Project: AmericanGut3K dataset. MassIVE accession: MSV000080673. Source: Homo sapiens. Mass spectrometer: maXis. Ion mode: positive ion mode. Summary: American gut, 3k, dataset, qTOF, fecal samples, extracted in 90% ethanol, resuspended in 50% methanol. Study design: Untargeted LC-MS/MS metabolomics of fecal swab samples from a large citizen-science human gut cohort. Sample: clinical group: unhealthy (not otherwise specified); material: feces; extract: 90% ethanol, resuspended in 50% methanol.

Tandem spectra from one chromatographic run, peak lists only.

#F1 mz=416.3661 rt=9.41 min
80.9469 ... 4%;
111.0421 ... 4%;
119.0877 ... 14%;
135.0820 ... 7%;
145.1027 ... 4%;
150.0692 ... 16%;
151.0752 ... 76%;
152.0813 ... 22%;
177.0921 ... 7%;
191.1062 ... 14%;
192.1112 ... 4%;
205.1363 ... 4%;
414.3795 ... 5%;
416.3635 ... 100%

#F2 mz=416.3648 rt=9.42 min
80.9473 ... 2%;
123.0815 ... 4%;
138.0713 ... 2%;
147.0791 ... 2%;
150.0661 ... 14%;
151.0751 ... 57%;
152.0804 ... 14%;
153.0830 ... 2%;
164.0897 ... 3%;
177.0913 ... 7%;
191.1078 ... 10%;
192.1118 ... 2%;
205.1222 ... 4%;
416.3657 ... 100%

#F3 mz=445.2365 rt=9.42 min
107.9627 ... 4%;
115.9626 ... 4%;
165.0839 ... 9%;
181.0904 ... 4%;
225.0387 ... 5%;
323.2667 ... 3%;
380.3001 ... 4%;
391.3052 ... 4%;
399.2377 ... 14%;
427.3893 ... 4%;
440.2900 ... 4%;
443.2928 ... 24%;
443.3359 ... 29%;
445.2418 ... 100%

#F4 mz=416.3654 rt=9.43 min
95.0880 ... 4%;
119.0868 ... 5%;
150.0678 ... 8%;
151.0766 ... 48%;
152.0814 ... 10%;
163.0768 ... 3%;
164.0853 ... 3%;
177.0917 ... 6%;
191.1092 ... 10%;
192.1151 ... 4%;
205.1225 ... 3%;
389.3300 ... 3%;
392.3580 ... 3%;
416.3663 ... 100%

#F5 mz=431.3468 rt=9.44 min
95.0838 ... 15%;
98.9835 ... 100%;
116.9983 ... 8%;
119.0895 ... 10%;
143.0847 ... 8%;
167.0701 ... 13%;
177.1108 ... 8%;
179.0673 ... 9%;
281.1620 ... 10%;
393.9393 ... 9%;
429.2269 ... 12%;
429.2839 ... 42%;
429.3675 ... 17%;
431.3502 ... 16%

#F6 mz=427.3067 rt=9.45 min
81.0705 ... 7%;
85.0258 ... 6%;
129.0524 ... 6%;
133.0998 ... 6%;
165.0910 ... 12%;
166.1564 ... 6%;
176.1357 ... 5%;
180.9579 ... 6%;
216.1940 ... 6%;
328.9865 ... 6%;
425.0492 ... 6%;
425.2248 ... 7%;
425.3869 ... 6%;
427.3060 ... 100%

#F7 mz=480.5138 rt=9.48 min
87.0449 ... 20%;
98.9837 ... 8%;
120.0839 ... 5%;
124.9440 ... 6%;
140.9771 ... 6%;
175.0997 ... 6%;
226.2129 ... 5%;
230.2397 ... 5%;
256.2655 ... 17%;
301.2753 ... 5%;
388.1538 ... 5%;
459.3863 ... 6%;
474.0288 ... 6%;
480.5091 ... 100%

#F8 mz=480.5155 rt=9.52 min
87.0408 ... 3%;
98.9818 ... 6%;
125.0985 ... 4%;
228.2333 ... 7%;
256.2639 ... 11%;
269.0303 ... 3%;
298.3104 ... 4%;
329.1488 ... 5%;
341.7783 ... 4%;
369.8431 ... 4%;
436.3474 ... 3%;
450.1973 ... 3%;
478.4302 ... 4%;
480.5180 ... 100%

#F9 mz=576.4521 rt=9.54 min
80.9480 ... 7%;
209.1122 ... 7%;
221.0849 ... 7%;
282.2748 ... 7%;
311.1712 ... 7%;
344.0758 ... 7%;
486.2856 ... 10%;
503.2205 ... 7%;
573.3531 ... 21%;
573.4255 ... 10%;
574.3641 ... 8%;
574.4604 ... 10%;
574.4963 ... 11%;
576.4535 ... 100%

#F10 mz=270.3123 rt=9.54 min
114.1360 ... 4%;
254.2445 ... 5%;
270.3151 ... 100%

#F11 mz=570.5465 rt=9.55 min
99.0812 ... 7%;
140.0723 ... 7%;
266.2853 ... 31%;
284.2959 ... 22%;
312.3289 ... 7%;
516.5171 ... 13%;
534.5302 ... 17%;
552.5338 ... 65%;
553.5416 ... 29%;
567.3530 ... 7%;
567.8586 ... 9%;
568.4128 ... 10%;
568.5588 ... 10%;
570.5500 ... 100%

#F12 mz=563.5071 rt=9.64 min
279.2282 ... 9%;
282.2806 ... 12%;
284.2980 ... 7%;
309.3244 ... 8%;
310.3189 ... 11%;
311.3175 ... 8%;
515.3154 ... 9%;
515.3435 ... 8%;
516.3204 ... 10%;
559.8636 ... 8%;
560.3985 ... 13%;
561.3190 ... 100%;
561.4006 ... 23%;
561.4852 ... 14%

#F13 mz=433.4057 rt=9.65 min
89.0593 ... 3%;
91.0475 ... 2%;
98.9839 ... 100%;
116.9945 ... 12%;
135.0816 ... 4%;
149.0215 ... 3%;
207.1425 ... 2%;
433.4097 ... 11%

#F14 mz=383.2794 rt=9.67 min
87.0436 ... 52%;
145.0979 ... 15%;
149.1191 ... 9%;
177.0973 ... 7%;
233.1930 ... 8%;
298.3236 ... 7%;
321.2700 ... 8%;
321.3208 ... 7%;
338.3376 ... 45%;
364.3557 ... 11%;
365.1833 ... 8%;
367.3488 ... 7%;
381.2375 ... 7%;
383.2758 ... 100%

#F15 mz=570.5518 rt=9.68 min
87.0457 ... 13%;
157.1190 ... 14%;
266.2833 ... 20%;
282.2816 ... 68%;
283.2787 ... 24%;
284.2954 ... 47%;
300.2939 ... 17%;
534.5317 ... 21%;
535.5349 ... 13%;
550.5078 ... 15%;
552.5338 ... 40%;
568.5285 ... 31%;
568.5685 ... 20%;
570.5452 ... 100%

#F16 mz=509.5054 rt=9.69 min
95.0836 ... 6%;
226.2212 ... 19%;
253.2676 ... 28%;
254.2488 ... 100%;
255.2524 ... 17%;
271.2724 ... 17%;
271.8950 ... 7%;
272.2819 ... 6%;
281.2937 ... 15%;
282.2801 ... 90%;
283.1740 ... 15%;
283.2769 ... 26%;
299.3045 ... 15%;
509.5099 ... 56%

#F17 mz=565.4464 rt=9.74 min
190.8998 ... 6%;
233.2257 ... 7%;
254.2850 ... 7%;
282.2788 ... 36%;
283.2873 ... 10%;
310.3097 ... 33%;
326.2693 ... 18%;
344.2727 ... 14%;
546.5289 ... 7%;
562.3118 ... 13%;
562.3622 ... 8%;
563.3329 ... 17%;
563.3702 ... 12%;
565.4489 ... 100%

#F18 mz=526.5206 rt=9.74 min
85.1025 ... 11%;
155.0260 ... 13%;
190.9035 ... 21%;
254.2809 ... 14%;
266.2818 ... 40%;
267.2969 ... 11%;
270.2762 ... 14%;
508.5081 ... 100%;
508.8278 ... 14%;
509.5126 ... 25%;
523.5884 ... 12%;
523.8394 ... 12%;
524.8564 ... 12%;
526.5157 ... 54%

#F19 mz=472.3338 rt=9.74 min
98.9794 ... 61%;
149.0241 ... 21%;
241.2220 ... 45%;
278.1861 ... 23%;
307.2114 ... 19%;
348.2379 ... 22%;
367.9160 ... 25%;
378.4041 ... 26%;
417.2774 ... 17%;
427.3056 ... 16%;
457.3223 ... 25%;
465.8443 ... 17%;
470.2462 ... 22%;
472.3407 ... 100%

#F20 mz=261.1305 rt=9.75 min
171.0530 ... 8%;
213.0667 ... 7%;
259.1034 ... 6%;
261.1319 ... 100%

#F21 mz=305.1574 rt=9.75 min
80.0471 ... 10%;
113.0611 ... 7%;
212.2367 ... 8%;
226.0703 ... 8%;
242.1084 ... 6%;
261.1285 ... 9%;
303.1455 ... 14%;
305.1589 ... 100%

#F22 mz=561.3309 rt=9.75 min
145.0965 ... 5%;
231.0964 ... 5%;
233.1355 ... 5%;
266.2916 ... 5%;
282.2779 ... 12%;
310.3089 ... 6%;
417.8008 ... 5%;
457.2722 ... 7%;
499.2484 ... 5%;
515.3223 ... 10%;
517.3331 ... 5%;
559.3773 ... 94%;
559.5166 ... 18%;
561.3257 ... 100%

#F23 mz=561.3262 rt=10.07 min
146.0996 ... 7%;
226.9487 ... 6%;
243.1742 ... 5%;
277.2181 ... 5%;
282.2897 ... 6%;
310.3182 ... 10%;
416.2422 ... 5%;
479.3164 ... 7%;
502.9327 ... 5%;
558.3730 ... 8%;
559.1833 ... 6%;
559.3792 ... 100%;
559.5070 ... 34%;
561.3266 ... 91%

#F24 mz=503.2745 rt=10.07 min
168.0742 ... 5%;
318.2053 ... 4%;
319.1421 ... 6%;
358.1269 ... 5%;
359.2021 ... 5%;
411.2671 ... 6%;
457.2698 ... 5%;
500.4364 ... 5%;
501.3322 ... 9%;
501.3815 ... 4%;
503.2781 ... 100%

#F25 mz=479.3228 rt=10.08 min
80.9466 ... 8%;
89.0647 ... 11%;
98.9851 ... 22%;
124.9384 ... 20%;
209.0807 ... 8%;
240.2313 ... 6%;
267.1826 ... 6%;
277.2546 ... 6%;
309.1675 ... 6%;
311.1365 ... 16%;
422.7511 ... 7%;
431.9763 ... 6%;
477.2427 ... 6%;
479.3278 ... 100%

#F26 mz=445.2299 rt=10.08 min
89.0603 ... 16%;
91.0539 ... 20%;
118.0815 ... 20%;
165.0558 ... 18%;
202.9015 ... 18%;
226.1262 ... 25%;
251.1805 ... 24%;
341.2014 ... 23%;
385.2543 ... 18%;
397.2151 ... 22%;
399.2301 ... 100%;
400.2305 ... 20%;
443.2496 ... 34%;
443.2861 ... 53%

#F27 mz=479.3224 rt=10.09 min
98.9856 ... 13%;
116.9957 ... 9%;
140.9038 ... 6%;
148.0872 ... 6%;
213.2422 ... 7%;
267.1675 ... 5%;
311.1313 ... 8%;
365.1713 ... 6%;
388.8534 ... 5%;
396.9726 ... 7%;
417.2987 ... 7%;
435.3537 ... 5%;
477.2987 ... 5%;
479.3274 ... 100%

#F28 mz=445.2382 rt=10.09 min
107.9647 ... 5%;
157.0595 ... 4%;
235.0999 ... 10%;
279.0574 ... 6%;
353.2276 ... 5%;
359.2370 ... 6%;
399.2294 ... 10%;
442.3102 ... 7%;
443.0141 ... 6%;
443.2899 ... 28%;
443.3317 ... 29%;
445.2379 ... 100%

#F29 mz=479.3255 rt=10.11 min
98.9855 ... 14%;
226.9467 ... 5%;
227.1598 ... 5%;
227.1926 ... 6%;
252.2347 ... 5%;
308.9614 ... 5%;
311.1432 ... 6%;
313.1698 ... 4%;
323.1964 ... 5%;
374.0427 ... 6%;
411.2085 ... 6%;
441.3160 ... 5%;
476.3345 ... 6%;
479.3260 ... 100%

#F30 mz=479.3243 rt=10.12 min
82.9391 ... 6%;
98.9855 ... 12%;
107.9667 ... 6%;
113.1362 ... 5%;
116.9927 ... 6%;
124.9382 ... 4%;
140.9764 ... 5%;
233.1490 ... 5%;
257.1530 ... 5%;
268.2608 ... 6%;
285.1806 ... 5%;
312.9137 ... 4%;
476.2986 ... 5%;
479.3268 ... 100%

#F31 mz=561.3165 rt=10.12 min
124.0902 ... 6%;
158.9619 ... 5%;
214.9889 ... 6%;
310.3149 ... 7%;
461.2608 ... 7%;
492.9897 ... 5%;
498.9109 ... 5%;
503.2868 ... 7%;
515.3267 ... 12%;
539.7255 ... 6%;
554.7667 ... 6%;
558.4998 ... 6%;
559.3803 ... 100%;
559.5182 ... 31%

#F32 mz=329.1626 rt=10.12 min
90.9764 ... 68%;
232.8623 ... 53%;
263.8960 ... 100%;
267.2539 ... 58%;
283.1459 ... 55%;
286.3141 ... 58%;
320.7996 ... 87%;
327.2157 ... 42%

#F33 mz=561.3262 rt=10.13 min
124.0866 ... 5%;
147.9976 ... 6%;
165.0994 ... 7%;
204.1321 ... 5%;
310.3106 ... 14%;
328.8511 ... 5%;
457.2802 ... 7%;
515.3083 ... 15%;
530.4133 ... 6%;
558.3629 ... 8%;
559.1519 ... 6%;
559.3862 ... 100%;
559.5146 ... 32%;
561.3259 ... 88%

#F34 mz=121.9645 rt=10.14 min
121.0802 ... 10%;
121.9667 ... 100%

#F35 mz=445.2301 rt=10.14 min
109.1000 ... 25%;
225.0434 ... 25%;
299.1068 ... 20%;
341.1950 ... 16%;
342.9845 ... 20%;
383.3387 ... 18%;
391.1978 ... 18%;
428.3485 ... 17%;
443.2677 ... 33%;
443.3228 ... 100%

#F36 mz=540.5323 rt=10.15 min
188.1066 ... 9%;
256.2646 ... 17%;
266.2898 ... 14%;
267.2892 ... 7%;
282.2784 ... 40%;
283.2814 ... 12%;
284.2987 ... 38%;
285.2946 ... 9%;
479.3253 ... 7%;
482.2767 ... 7%;
522.5237 ... 62%;
523.5284 ... 45%;
538.2858 ... 9%;
540.5388 ... 100%

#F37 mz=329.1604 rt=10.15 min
77.0037 ... 7%;
86.0589 ... 5%;
90.9745 ... 14%;
127.0595 ... 5%;
159.1178 ... 7%;
162.0499 ... 7%;
222.8790 ... 5%;
228.8904 ... 7%;
283.1491 ... 7%;
312.3340 ... 9%;
313.0328 ... 6%;
327.2068 ... 10%;
327.2607 ... 14%;
329.1582 ... 100%

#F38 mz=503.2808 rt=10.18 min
99.0803 ... 6%;
109.0994 ... 5%;
165.1599 ... 6%;
226.0638 ... 5%;
293.1717 ... 4%;
312.1934 ... 5%;
387.7967 ... 4%;
457.2811 ... 17%;
485.1439 ... 6%;
500.3716 ... 7%;
501.3251 ... 14%;
501.3688 ... 13%;
501.4336 ... 5%;
503.2869 ... 100%

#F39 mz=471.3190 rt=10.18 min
138.0740 ... 100%;
343.2213 ... 63%;
363.1721 ... 66%;
422.2594 ... 61%;
430.9832 ... 39%;
468.5115 ... 46%;
469.3213 ... 78%;
469.3918 ... 66%

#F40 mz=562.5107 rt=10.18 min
133.0872 ... 7%;
254.2939 ... 7%;
258.9036 ... 9%;
282.2833 ... 9%;
310.3118 ... 36%;
311.3032 ... 12%;
336.9657 ... 7%;
420.2431 ... 8%;
474.2812 ... 8%;
515.3140 ... 16%;
559.3820 ... 100%;
559.5212 ... 48%;
560.3889 ... 83%;
560.5231 ... 25%

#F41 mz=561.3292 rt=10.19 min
82.9446 ... 5%;
133.0837 ... 5%;
183.0695 ... 6%;
383.2758 ... 5%;
411.2701 ... 4%;
433.1227 ... 5%;
515.3286 ... 18%;
518.9808 ... 5%;
543.7933 ... 5%;
547.3333 ... 4%;
559.2922 ... 5%;
559.3813 ... 91%;
559.5105 ... 22%;
561.3237 ... 100%

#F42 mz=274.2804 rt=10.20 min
88.0734 ... 91%;
161.0828 ... 59%;
162.0895 ... 66%;
214.2186 ... 59%;
231.2375 ... 56%;
239.1766 ... 100%;
247.1815 ... 84%;
255.2159 ... 87%;
255.9544 ... 50%

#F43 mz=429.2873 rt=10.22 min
90.9087 ... 9%;
192.1087 ... 7%;
381.2624 ... 4%;
415.2470 ... 4%;
422.2429 ... 4%;
426.9987 ... 6%;
427.1145 ... 4%;
427.2250 ... 6%;
427.2994 ... 100%;
429.2809 ... 39%

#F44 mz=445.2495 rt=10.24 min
101.0570 ... 32%;
313.1557 ... 24%;
341.1946 ... 33%;
399.2290 ... 34%;
404.9677 ... 26%;
425.3071 ... 18%;
442.3009 ... 19%;
443.2104 ... 15%;
443.2602 ... 15%;
443.2988 ... 100%;
443.3373 ... 46%

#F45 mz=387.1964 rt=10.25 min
80.9461 ... 7%;
133.0829 ... 9%;
186.1627 ... 9%;
216.9323 ... 11%;
283.1577 ... 7%;
341.1926 ... 49%;
372.2294 ... 5%;
373.0782 ... 7%;
385.1935 ... 16%;
385.2606 ... 52%;
385.3386 ... 8%;
387.1976 ... 100%

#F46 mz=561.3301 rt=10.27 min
160.1350 ... 5%;
226.9393 ... 5%;
285.1248 ... 4%;
299.3051 ... 7%;
393.2183 ... 7%;
507.3512 ... 4%;
513.2805 ... 5%;
515.3305 ... 5%;
516.3309 ... 16%;
558.3718 ... 10%;
558.4976 ... 6%;
559.3798 ... 99%;
559.5203 ... 15%;
561.3277 ... 100%

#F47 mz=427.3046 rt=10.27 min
83.0875 ... 4%;
90.9748 ... 8%;
131.0077 ... 6%;
139.0762 ... 6%;
165.0932 ... 5%;
201.0447 ... 4%;
206.0624 ... 7%;
338.2039 ... 5%;
357.1577 ... 4%;
368.4170 ... 4%;
408.1130 ... 4%;
425.2047 ... 5%;
425.3003 ... 4%;
427.3021 ... 100%

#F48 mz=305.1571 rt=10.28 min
80.0466 ... 8%;
236.9132 ... 8%;
303.1024 ... 12%;
303.1377 ... 9%;
305.1571 ... 100%

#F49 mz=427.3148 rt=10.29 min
80.9507 ... 61%;
84.0418 ... 56%;
90.9770 ... 81%;
107.0850 ... 64%;
123.1160 ... 89%;
190.8960 ... 56%;
200.9447 ... 78%;
214.1628 ... 64%;
226.9483 ... 72%;
260.9285 ... 75%;
313.3620 ... 58%;
389.0013 ... 78%;
417.2101 ... 100%;
425.1772 ... 81%

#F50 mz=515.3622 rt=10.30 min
98.9827 ... 46%;
100.1184 ... 45%;
107.9684 ... 37%;
182.9514 ... 40%;
231.0051 ... 42%;
440.2383 ... 81%;
455.0209 ... 36%;
470.3172 ... 51%;
482.9138 ... 55%;
483.9532 ... 40%;
495.8202 ... 45%;
512.3789 ... 70%;
513.1730 ... 49%;
513.3452 ... 100%

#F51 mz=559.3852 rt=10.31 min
88.0504 ... 6%;
156.0984 ... 6%;
203.1274 ... 9%;
206.1370 ... 6%;
457.2771 ... 9%;
479.2723 ... 6%;
489.2771 ... 5%;
515.3293 ... 6%;
555.3703 ... 9%;
556.3683 ... 9%;
556.5132 ... 5%;
557.3788 ... 9%;
557.4791 ... 5%;
559.3821 ... 100%

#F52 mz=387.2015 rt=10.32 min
151.1437 ... 4%;
177.1115 ... 3%;
216.9199 ... 4%;
220.9579 ... 4%;
261.2503 ... 3%;
261.3258 ... 5%;
319.9083 ... 3%;
330.3416 ... 5%;
341.1942 ... 6%;
342.1707 ... 3%;
346.9837 ... 3%;
349.8950 ... 6%;
385.2553 ... 20%;
387.1991 ... 100%

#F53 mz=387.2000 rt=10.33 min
89.0570 ... 3%;
103.0399 ... 4%;
255.2332 ... 4%;
297.0816 ... 4%;
341.1981 ... 5%;
364.2401 ... 3%;
385.2102 ... 4%;
385.2504 ... 32%;
385.2949 ... 6%;
387.1977 ... 100%

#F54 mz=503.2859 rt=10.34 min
95.0838 ... 6%;
205.0622 ... 7%;
275.0743 ... 4%;
282.1589 ... 5%;
302.1696 ... 6%;
334.9724 ... 4%;
383.2763 ... 5%;
433.2202 ... 4%;
437.1548 ... 4%;
457.2871 ... 7%;
500.3588 ... 8%;
500.5043 ... 5%;
501.3351 ... 17%;
503.2831 ... 100%

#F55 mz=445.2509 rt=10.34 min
107.9685 ... 26%;
250.0650 ... 23%;
311.2938 ... 22%;
341.1920 ... 35%;
349.1585 ... 24%;
353.1822 ... 29%;
353.6681 ... 24%;
399.1921 ... 23%;
399.2372 ... 60%;
400.2229 ... 37%;
428.9893 ... 28%;
443.0894 ... 23%;
443.2977 ... 100%;
443.3330 ... 59%

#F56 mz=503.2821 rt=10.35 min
142.0718 ... 4%;
161.1105 ... 4%;
321.1561 ... 5%;
341.1863 ... 3%;
399.2194 ... 4%;
412.2649 ... 3%;
431.3549 ... 7%;
436.9854 ... 3%;
455.2951 ... 5%;
457.2740 ... 15%;
458.2795 ... 4%;
501.3094 ... 10%;
501.3586 ... 11%;
503.2832 ... 100%

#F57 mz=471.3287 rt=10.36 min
83.0891 ... 6%;
87.0425 ... 5%;
87.0539 ... 4%;
133.9727 ... 4%;
190.9723 ... 5%;
257.0712 ... 4%;
309.1632 ... 5%;
336.8076 ... 6%;
357.2614 ... 6%;
402.9873 ... 5%;
404.9816 ... 4%;
415.1866 ... 7%;
451.3146 ... 5%;
471.3287 ... 100%

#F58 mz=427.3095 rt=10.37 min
161.0545 ... 4%;
165.0968 ... 5%;
191.1891 ... 4%;
197.1261 ... 3%;
226.9462 ... 4%;
269.1752 ... 6%;
323.1409 ... 4%;
332.2867 ... 5%;
381.9603 ... 4%;
393.3443 ... 5%;
404.0144 ... 4%;
415.1233 ... 4%;
424.4808 ... 4%;
427.3044 ... 100%

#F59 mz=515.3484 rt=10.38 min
80.0513 ... 66%;
84.0460 ... 53%;
174.9556 ... 55%;
337.7837 ... 79%;
447.2156 ... 91%;
469.3132 ... 83%;
470.9658 ... 57%;
474.9986 ... 68%;
512.3954 ... 100%;
512.5154 ... 51%;
513.1760 ... 74%;
513.3463 ... 66%;
513.3828 ... 68%;
513.4679 ... 60%

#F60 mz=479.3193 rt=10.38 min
123.1201 ... 8%;
124.9346 ... 8%;
168.0533 ... 6%;
190.1584 ... 7%;
208.0995 ... 6%;
295.1914 ... 8%;
311.1257 ... 8%;
319.1463 ... 4%;
477.3736 ... 4%;
479.3236 ... 100%

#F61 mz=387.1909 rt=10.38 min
199.0594 ... 21%;
309.0480 ... 23%;
321.1458 ... 18%;
321.2409 ... 22%;
321.3929 ... 29%;
322.2819 ... 34%;
339.1858 ... 20%;
340.1401 ... 23%;
341.1980 ... 66%;
342.1950 ... 22%;
385.2471 ... 100%;
385.2777 ... 87%

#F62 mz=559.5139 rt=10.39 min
87.0468 ... 12%;
137.1376 ... 6%;
175.1338 ... 3%;
235.1591 ... 4%;
386.9347 ... 4%;
411.2779 ... 4%;
469.3266 ... 4%;
515.3116 ... 4%;
517.8431 ... 4%;
556.3812 ... 8%;
556.8635 ... 4%;
557.3568 ... 11%;
557.3997 ... 4%;
559.5173 ... 100%

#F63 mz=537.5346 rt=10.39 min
161.1322 ... 8%;
255.2491 ... 14%;
256.2614 ... 18%;
281.3003 ... 31%;
282.2771 ... 100%;
283.2824 ... 21%;
299.3033 ... 11%;
418.3731 ... 8%;
489.7878 ... 8%;
489.8309 ... 9%;
507.8340 ... 12%;
533.7649 ... 9%;
535.5338 ... 8%;
537.5422 ... 51%

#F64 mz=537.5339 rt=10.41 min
90.9747 ... 5%;
102.1239 ... 5%;
125.0095 ... 5%;
281.2982 ... 17%;
282.2781 ... 100%;
283.2856 ... 13%;
285.2993 ... 6%;
299.2397 ... 5%;
299.3042 ... 18%;
405.2345 ... 6%;
426.7986 ... 7%;
479.3186 ... 5%;
535.3124 ... 5%;
537.5390 ... 54%

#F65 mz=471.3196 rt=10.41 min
115.9545 ... 7%;
138.1274 ... 8%;
165.0191 ... 6%;
169.1210 ... 4%;
184.1836 ... 7%;
191.1015 ... 6%;
283.1807 ... 5%;
395.0483 ... 6%;
466.9326 ... 5%;
468.2317 ... 5%;
468.4055 ... 7%;
469.2101 ... 5%;
469.3359 ... 5%;
471.3257 ... 100%

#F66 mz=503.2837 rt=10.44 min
89.0615 ... 4%;
165.0141 ... 5%;
168.0367 ... 4%;
181.0362 ... 5%;
267.1543 ... 4%;
388.2465 ... 4%;
457.2763 ... 11%;
458.2848 ... 6%;
462.9915 ... 4%;
464.2776 ... 4%;
500.9979 ... 4%;
501.3415 ... 11%;
501.3855 ... 6%;
503.2801 ... 100%

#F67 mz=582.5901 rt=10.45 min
88.0452 ... 8%;
121.0998 ... 10%;
177.1268 ... 10%;
185.9800 ... 10%;
281.3018 ... 27%;
282.2798 ... 69%;
283.2867 ... 19%;
299.3056 ... 38%;
311.2883 ... 8%;
319.2997 ... 10%;
537.5388 ... 100%;
538.5391 ... 33%;
540.5399 ... 7%;
580.3353 ... 8%

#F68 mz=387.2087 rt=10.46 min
131.0685 ... 3%;
134.9606 ... 3%;
163.1112 ... 3%;
220.9632 ... 3%;
283.1483 ... 3%;
339.7631 ... 4%;
341.1948 ... 19%;
342.1891 ... 5%;
349.1068 ... 3%;
371.2252 ... 4%;
385.1884 ... 4%;
385.2630 ... 12%;
385.2862 ... 12%;
387.2036 ... 100%

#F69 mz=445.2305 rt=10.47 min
80.9473 ... 30%;
107.9648 ... 29%;
109.0226 ... 24%;
197.0798 ... 30%;
203.1752 ... 23%;
341.1876 ... 37%;
342.2228 ... 32%;
353.6708 ... 34%;
358.1320 ... 29%;
399.2329 ... 56%;
400.2148 ... 23%;
413.3259 ... 33%;
442.3515 ... 34%;
443.2980 ... 100%

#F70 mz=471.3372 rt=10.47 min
85.0992 ... 4%;
184.2144 ... 3%;
267.1111 ... 3%;
273.9537 ... 5%;
293.1326 ... 3%;
355.4352 ... 3%;
401.0015 ... 4%;
405.2890 ... 3%;
409.2066 ... 2%;
430.9970 ... 3%;
469.2317 ... 3%;
469.3320 ... 4%;
469.4320 ... 3%;
471.3306 ... 100%

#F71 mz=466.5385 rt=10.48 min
133.0878 ... 58%;
152.1012 ... 48%;
216.0724 ... 51%;
265.9556 ... 55%;
279.1539 ... 58%;
283.1783 ... 48%;
297.0938 ... 61%;
363.2868 ... 51%;
399.2728 ... 67%;
420.8365 ... 100%;
423.3656 ... 76%;
459.0034 ... 67%;
463.2789 ... 70%;
465.0065 ... 55%

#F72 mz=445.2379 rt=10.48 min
121.0686 ... 4%;
176.0861 ... 3%;
335.7730 ... 4%;
340.3610 ... 3%;
341.1926 ... 5%;
369.2296 ... 3%;
385.1097 ... 4%;
396.2514 ... 4%;
399.2473 ... 5%;
425.4177 ... 3%;
442.3537 ... 3%;
443.2631 ... 5%;
443.3107 ... 13%;
445.2426 ... 100%

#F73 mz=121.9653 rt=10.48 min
120.9872 ... 9%;
121.9659 ... 100%;
122.0147 ... 7%;
122.0705 ... 5%;
122.0984 ... 16%

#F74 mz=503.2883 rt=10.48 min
140.0703 ... 4%;
176.0382 ... 4%;
283.0049 ... 4%;
320.8208 ... 5%;
341.1879 ... 4%;
343.1686 ... 4%;
394.2274 ... 11%;
399.2284 ... 9%;
416.2351 ... 5%;
437.1869 ... 7%;
457.2880 ... 8%;
501.1556 ... 4%;
501.3700 ... 6%;
503.2809 ... 100%

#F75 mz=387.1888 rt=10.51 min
81.0708 ... 16%;
133.9745 ... 16%;
177.1151 ... 16%;
189.0443 ... 16%;
239.2304 ... 11%;
243.0387 ... 16%;
283.1500 ... 42%;
321.0822 ... 12%;
341.1998 ... 55%;
371.2255 ... 15%;
385.1977 ... 10%;
385.2522 ... 100%;
385.2917 ... 68%
